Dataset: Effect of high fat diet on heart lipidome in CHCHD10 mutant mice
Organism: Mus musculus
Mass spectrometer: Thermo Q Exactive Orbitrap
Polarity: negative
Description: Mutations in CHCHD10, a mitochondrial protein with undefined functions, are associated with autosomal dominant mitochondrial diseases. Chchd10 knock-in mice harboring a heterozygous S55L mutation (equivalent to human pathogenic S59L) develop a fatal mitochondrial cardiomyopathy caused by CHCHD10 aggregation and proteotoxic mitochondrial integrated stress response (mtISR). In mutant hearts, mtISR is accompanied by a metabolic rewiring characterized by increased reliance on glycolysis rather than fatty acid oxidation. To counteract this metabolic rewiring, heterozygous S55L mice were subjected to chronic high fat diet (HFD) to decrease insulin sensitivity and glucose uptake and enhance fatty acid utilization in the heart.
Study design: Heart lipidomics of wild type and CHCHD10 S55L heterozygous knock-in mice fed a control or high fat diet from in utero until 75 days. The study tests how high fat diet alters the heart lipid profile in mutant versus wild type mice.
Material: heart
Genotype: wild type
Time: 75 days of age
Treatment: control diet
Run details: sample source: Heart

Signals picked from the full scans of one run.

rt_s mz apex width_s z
887 900.5762 1.1e6 14 1
888 800.5450 2.3e6 26 1
892 850.5605 2.8e7 13 1
892 918.5476 2.7e6 14 1
892 867.5502 1.4e6 14 1
892 808.5135 8.4e5 16 1
895 859.5338 1.1e7 13 1
899 876.5755 2.0e6 13 1
901 786.5080 4.7e7 13 1
901 824.5451 1.5e6 21 1
901 769.5029 1.3e6 12 1
902 854.4954 3.4e6 15 1
902 1574.0212 8.6e5 10 1
902 922.4831 7.5e5 15 -
905 871.4854 1.1e6 16 1
906 790.5015 1.2e6 13 1
908 733.5505 9.4e5 14 1
914 736.4926 1.9e6 12 1
920 826.5608 1.5e7 13 1
920 894.5479 1.6e6 14 1
920 843.5504 8.3e5 15 1
921 828.5630 2.1e7 12 1
925 760.4923 8.5e5 13 1
929 745.5028 2.0e7 12 1
929 813.4906 1.5e6 13 1
933 885.5501 2.2e6 14 1
936 871.5344 2.2e6 13 1
937 771.5182 3.4e6 15 1
939 812.5233 1.6e6 11 1
940 1179.7371 2.3e6 12 1
942 762.5079 7.5e6 12 1
942 775.5211 9.3e5 11 1
942 830.4967 8.0e5 12 1
943 753.5418 1.2e7 14 1
945 752.5359 8.4e5 13 -
947 774.5075 8.9e5 14 -
949 773.5336 2.4e6 12 1
949 944.5633 9.0e5 8 1
952 788.5189 1.2e6 12 1
953 918.5476 3.9e6 29 1
954 867.5502 2.1e6 31 1
958 850.5604 3.6e8 14 1
958 212.6425 9.9e5 14 -
961 790.5377 2.9e6 13 1
961 840.5322 2.8e6 17 1
961 850.6269 2.1e6 13 1
961 850.6697 8.1e5 14 -
962 854.5723 1.9e6 14 1
963 740.5464 2.0e7 13 1
963 739.5401 1.3e6 11 -
963 1546.1057 7.3e5 10 1
968 876.5755 4.3e7 14 1
969 909.5497 1.7e7 13 1
969 738.5081 2.8e6 13 1
972 944.5630 1.4e6 13 1
972 912.5608 8.4e5 10 1
972 893.5660 7.7e5 13 1
973 770.5128 1.1e7 12 1
977 885.5495 1.6e6 18 1
979 750.5289 5.8e6 10 1
980 815.5537 2.5e6 9 1
981 764.5556 1.6e6 9 1
981 737.5372 7.6e5 10 1
981 1450.1329 6.8e5 8 1
983 747.5660 4.4e7 12 1
984 687.5398 1.1e6 12 1
985 1537.0951 1.6e6 7 1
985 902.5917 1.2e6 10 1
986 856.5104 3.1e6 9 1
987 834.5290 1.2e8 11 1
991 782.6380 1.0e7 11 1
991 776.5449 8.9e6 15 1
991 744.4979 8.5e5 11 -
993 894.5471 3.0e6 11 1
994 826.5608 2.3e8 11 1
994 816.5320 2.1e6 10 1
994 766.5392 1.8e6 11 1
994 843.5496 1.5e6 11 1
995 848.5434 1.3e6 11 1
999 862.5538 1.1e6 16 -
1000 773.5815 2.7e6 13 1
1000 953.5363 2.0e6 13 1
1000 792.5535 6.7e5 10 1
1001 885.5497 3.0e8 13 1
1001 852.5758 5.2e7 13 1
1001 221.3900 8.3e5 10 -
1003 1544.0686 2.0e6 10 1
1003 821.5351 1.2e6 13 1
1006 762.5079 2.1e8 10 1
1006 1526.0221 4.0e6 8 1
1006 1570.0836 2.0e6 10 1
1007 911.5654 3.9e6 11 1
1007 830.4965 2.2e6 10 1
1008 879.5941 1.1e6 17 1
1009 1552.0365 4.6e6 8 1
1010 874.5601 7.2e5 13 1
1012 788.5237 2.1e8 11 1
1012 1578.0566 3.8e6 9 1
1012 856.5108 2.4e6 10 1
1012 1520.0696 1.3e6 10 1
1012 746.5131 1.0e6 13 -
1016 834.5651 6.2e7 10 1
1016 1546.0843 4.6e6 9 1
1016 1592.1265 1.9e6 6 1
1016 870.5480 1.8e6 16 1
1016 902.5515 7.1e5 10 1
1017 802.5604 1.6e8 11 1
1017 1560.1222 2.8e6 7 1
1017 742.5379 1.7e6 10 1
1017 819.5509 1.3e6 20 1
1017 794.5324 7.0e5 14 1
1019 721.5028 3.2e6 11 1
1019 1505.0793 1.4e6 9 1
1020 861.5494 4.1e7 13 1
1020 810.5291 2.0e7 15 1
1022 747.5185 9.3e7 14 1
1022 1586.1361 1.4e6 10 1
1023 828.5762 7.2e7 13 1
1023 860.5811 6.7e6 13 1
1023 864.5770 4.3e6 13 1
1023 1531.0944 1.1e6 10 1
1023 1496.0426 1.1e6 10 1
1023 768.5536 7.7e5 10 1
1026 836.5431 3.5e6 14 1
1026 815.5055 1.0e6 14 -
1027 814.5394 2.4e6 20 1
1028 896.5635 1.4e6 14 1
1028 845.5667 8.1e5 14 1
1030 824.5448 1.5e6 15 1
1032 797.5342 3.4e6 10 1
1034 749.5807 2.9e6 10 1
1034 904.5685 1.0e6 10 1
1035 806.4958 1.4e6 9 1
1037 738.5084 4.9e7 10 1
1037 836.5809 2.9e7 10 1
1037 818.5343 2.0e6 12 1
1039 786.5293 6.8e6 13 1
1039 1546.0843 8.5e5 9 1
1039 1556.1041 6.7e5 8 1
1040 852.5760 6.9e7 10 1
1040 862.5960 6.0e6 10 1
1040 920.5638 1.5e6 10 1
1040 792.5498 1.1e6 15 1
1040 869.5662 9.4e5 12 1
1040 842.5483 7.5e5 9 1
1040 1504.0368 7.1e5 8 1
1041 1572.1000 1.5e6 8 1
1042 764.5236 9.0e7 12 1
1042 832.5115 2.1e6 14 1
1042 1530.0529 1.3e6 8 1
1042 776.5202 9.7e5 12 1
1045 797.6045 1.5e7 13 1
1045 911.5657 3.4e6 10 1
1045 848.5446 1.0e6 14 1
1045 796.5983 8.9e5 12 -
1046 878.5918 8.1e6 21 1
1046 761.5823 1.9e6 10 1
1048 887.5654 2.9e7 12 1
1048 791.5384 2.2e6 14 -
1049 810.5656 2.5e7 10 1
1049 878.5538 7.2e5 10 1
1050 855.5915 2.9e6 22 1
1050 1223.7631 1.5e6 10 1
1050 790.5665 7.9e5 9 -
1053 840.5764 5.0e6 10 1
1054 1207.7684 4.9e6 10 1
1055 899.5655 2.5e6 10 1
1056 714.5082 1.8e7 10 1
1056 1462.0282 1.2e6 9 1
1058 809.5081 1.2e6 14 -
1058 1516.0113 7.5e5 8 1
1060 746.5135 4.2e8 10 1
1060 1494.0323 1.8e7 8 1
1060 814.5009 5.7e6 13 1
1060 1584.0658 7.5e5 8 1
1061 776.5220 8.0e6 10 1
1061 597.4845 9.2e5 10 1
1062 836.5448 1.9e7 13 1
1062 740.5246 1.6e7 11 1
1062 580.4947 2.1e6 10 1
1062 1488.0420 1.4e6 9 1
1063 1520.0479 7.4e6 10 1
1065 918.5869 3.4e6 10 1
1066 772.5287 1.8e8 11 1
1066 812.5449 6.0e6 11 1
1066 1546.0633 3.7e6 7 1
1068 840.5160 2.9e6 9 1
1069 812.5816 5.2e6 9 1
1069 786.5651 4.9e6 9 1
1069 848.5820 9.2e5 9 1
1069 952.5903 7.8e5 7 1
1070 838.5965 4.7e6 8 1
1071 816.5780 2.1e6 9 1
1071 761.5336 1.9e6 9 1
1071 1580.1052 1.4e6 9 1
1073 854.5924 1.3e7 13 1
1074 913.5815 2.7e6 13 1
1074 904.6072 1.8e6 11 1
1076 878.5922 4.3e8 13 1
1076 818.5695 3.3e6 11 1
1076 219.6505 1.0e6 13 -
1077 946.5794 4.2e6 17 1
1077 868.5640 3.6e6 14 1
1077 895.5814 2.4e6 18 1
1077 1598.1157 1.1e6 10 1
1078 799.5487 9.4e5 13 1
1079 764.5237 2.9e7 11 1
1079 887.5649 8.8e6 11 1
1079 878.6626 1.4e6 14 1
1080 948.5844 7.9e5 17 1
1081 922.5808 1.5e6 13 1
1081 1543.1447 1.1e6 8 1
1081 798.5437 7.4e5 11 -
1083 790.5392 4.8e7 10 1
1083 709.5520 2.1e7 10 1
1083 708.5457 1.6e6 8 -
1085 858.5273 8.4e5 9 1
1086 788.5812 2.1e6 10 1
1086 767.5395 1.2e6 17 -
1087 836.5810 6.5e6 9 1
1087 1556.1059 9.8e5 7 1
1088 752.5234 3.0e6 9 1
1088 814.5964 1.0e6 10 1
1089 722.5134 6.5e7 10 1
1089 894.5861 1.1e6 8 -
1091 838.5596 9.8e6 10 1
1091 846.5477 1.8e6 9 1
1091 1456.0748 1.5e6 7 1
1092 778.5609 1.1e8 9 1
1092 760.5289 2.7e6 10 1
1092 1482.0902 2.6e6 8 1
1092 1512.1207 1.4e6 8 1
1092 768.5310 8.6e5 9 1
1094 748.5288 4.8e7 10 1
1094 1538.1362 4.5e6 9 1
1094 863.5653 2.5e6 13 1
1094 795.5500 1.5e6 11 1
1094 718.5387 1.4e6 10 1
1095 872.5622 3.1e6 10 1
1095 1508.1049 2.0e6 9 1
1095 1253.0523 8.3e5 7 1
1096 592.5288 2.9e6 9 1
1096 565.5097 2.4e6 8 1
1096 821.5661 1.8e6 14 1
1096 1279.0678 1.5e6 7 1
1096 643.5260 1.4e6 15 1
1096 201.1466 7.3e5 10 -
1097 804.5765 2.9e8 11 1
1097 775.5976 3.0e7 11 1
1097 1564.1526 6.9e6 8 1
1097 744.5543 2.7e6 11 1
1097 794.5463 2.2e6 9 -
1097 1535.1814 1.5e6 7 1
1097 1221.7833 9.8e5 9 1
1099 575.5385 5.7e7 10 1
1099 574.5324 3.5e6 9 -
1099 1588.1499 1.3e6 6 1
1099 715.5721 7.8e5 11 1
1100 529.5325 1.7e6 10 1
1100 1585.1948 8.5e5 9 1
1101 553.4951 1.0e6 9 1
1102 844.5631 2.6e6 9 1
1103 854.5919 3.4e8 10 1
1103 832.5987 5.7e6 11 1
1103 922.5795 3.3e6 9 1
1103 794.5735 2.4e6 8 1
1103 871.5815 2.0e6 10 1
1103 213.6507 8.5e5 8 -
1104 880.6069 2.4e7 9 1
1105 1321.0790 1.7e6 7 1
1107 1550.1154 3.0e6 10 1
1107 889.5820 9.4e5 16 1
1108 816.5547 4.2e6 13 1
1108 902.5917 8.3e5 10 1
1109 801.6125 5.4e6 13 1
1111 790.5398 8.3e8 11 1
1111 1582.0847 3.9e7 9 1
1111 760.5293 6.4e6 13 1
1111 698.5132 6.0e6 11 1
1111 791.1277 9.2e5 10 -
1111 1553.0743 9.0e5 6 1
1111 789.9713 8.0e5 11 1
1111 1490.0594 7.4e5 8 1
1112 858.5265 5.7e6 15 1
1112 853.5356 1.0e6 10 -
1112 1580.0852 8.4e5 6 1
1113 788.5458 1.3e7 15 1
1115 724.5294 4.1e6 11 1
1117 1576.1318 7.1e6 9 1
1118 775.5498 8.6e6 17 1
1118 862.5967 5.3e6 10 1
1118 838.5968 2.4e6 11 1
1119 830.5923 1.6e8 10 1
1120 770.5692 1.4e6 9 1
1120 736.5306 6.7e5 9 1
1122 898.5796 3.1e6 10 1
1122 847.5819 1.7e6 11 1
1122 820.5633 1.7e6 11 1
1123 892.6080 3.8e6 9 1
1123 1534.1214 1.0e6 8 1
1125 748.5292 3.6e7 9 1
1125 778.5359 8.7e5 8 1
1126 690.5084 1.9e6 8 1
1126 816.5169 1.1e6 8 1
1127 1261.8154 7.1e5 8 1
1128 774.5445 9.2e6 9 -
1130 716.5241 1.4e7 10 1
1130 906.6235 4.9e6 9 1
1130 1251.7947 1.4e6 9 1
1130 1183.7205 8.2e5 14 1
1131 1558.0834 1.9e6 13 1
1131 1552.1322 1.1e6 9 1
1131 1484.0688 8.2e5 8 1
1131 801.5665 8.2e5 9 -
1131 1516.0747 7.3e5 7 1
1132 829.5347 9.0e5 15 1
1132 766.4456 8.4e5 11 -
1133 834.5275 5.6e6 16 1
1133 1236.8037 2.5e6 11 1
1133 864.6124 2.0e6 14 1
1133 840.6112 1.4e6 14 1
1134 766.5398 4.2e8 11 1
1134 1534.0852 1.5e7 9 1
1135 1560.0949 1.8e6 11 1
1135 870.5779 7.2e5 11 1
1136 880.6075 7.8e7 11 1
1136 1235.8005 3.1e6 11 -
1136 736.5303 1.6e6 11 1
1136 777.6103 7.5e5 11 1
1138 793.5573 8.5e6 11 1
1138 948.5943 1.0e6 15 1
1139 1578.1468 1.2e6 11 1
1140 856.6074 2.4e7 12 1
1140 762.5693 2.3e6 10 1
1142 788.5807 6.9e6 9 1
1142 818.5928 5.0e6 12 1
1143 838.5966 2.6e6 9 1
1143 924.5952 7.3e5 10 1
1145 1233.7349 1.4e7 10 1
1145 789.6135 4.9e6 9 1
1145 868.6074 2.8e6 8 1
1147 810.5270 1.6e6 12 1
1149 742.5401 6.2e7 10 1
1150 800.5598 6.4e6 11 1
1150 572.4819 1.8e6 10 1
1151 582.5104 2.8e7 9 1
1151 599.5007 8.6e6 11 1
1151 1518.0898 3.4e6 9 1
1151 1312.0556 1.1e6 8 1
1151 1542.0901 9.2e5 13 1
1151 536.5037 7.7e5 9 1
1153 774.5448 3.3e8 10 1
1153 804.5513 5.5e6 9 1
1153 764.5826 3.5e6 11 1
1153 815.6289 2.8e6 9 1
1153 780.5539 2.3e6 13 1
1153 1526.0949 1.5e6 8 1
1153 650.4979 9.5e5 10 1
1154 750.5448 2.3e7 9 1
1154 1550.0951 1.1e7 8 1
1154 790.5960 6.7e6 10 1
1154 842.5321 6.4e6 11 1
1154 837.5398 9.0e5 11 1
1154 1259.7510 8.0e5 18 1
1154 1566.0884 7.8e5 11 1
1157 840.6131 1.2e6 9 1
1158 844.6079 1.4e6 10 1
1159 625.5162 3.6e6 8 1
1159 598.4979 6.9e5 8 -
1161 882.6231 2.0e7 10 1
1161 608.5262 7.4e6 10 1
1161 1568.1043 1.5e6 9 1
1162 1159.7199 3.7e6 12 1
1162 1209.7350 2.0e6 22 1
1162 906.6241 1.3e6 10 1
1162 804.5792 8.9e5 22 1
1163 818.5695 1.8e6 13 1
1164 856.6074 5.7e6 13 1
1165 792.5552 2.1e8 10 1
1165 1586.1154 4.9e6 8 1
1168 860.5427 5.1e6 10 1
1168 1570.1156 9.9e5 13 1
1168 855.5508 8.5e5 10 1
1168 1562.1132 7.3e5 8 1
1169 768.5552 1.1e7 9 1
1169 1249.8153 1.6e6 9 1
1172 1207.7167 1.6e6 12 1
1172 674.5131 1.3e6 10 1
1173 1185.7352 7.6e7 10 1
1173 780.5549 3.2e6 10 1
1174 818.5325 1.4e6 10 1
1176 750.5447 6.6e7 9 1
1176 700.5290 9.2e6 9 1
1176 962.6787 8.4e5 9 1
1177 806.5924 2.8e7 10 1
1177 777.5637 9.5e6 18 -
1177 1538.1526 2.0e6 8 1
1179 772.5850 1.1e6 12 1
1180 832.6080 1.7e8 12 1
1180 900.5954 3.9e6 14 1
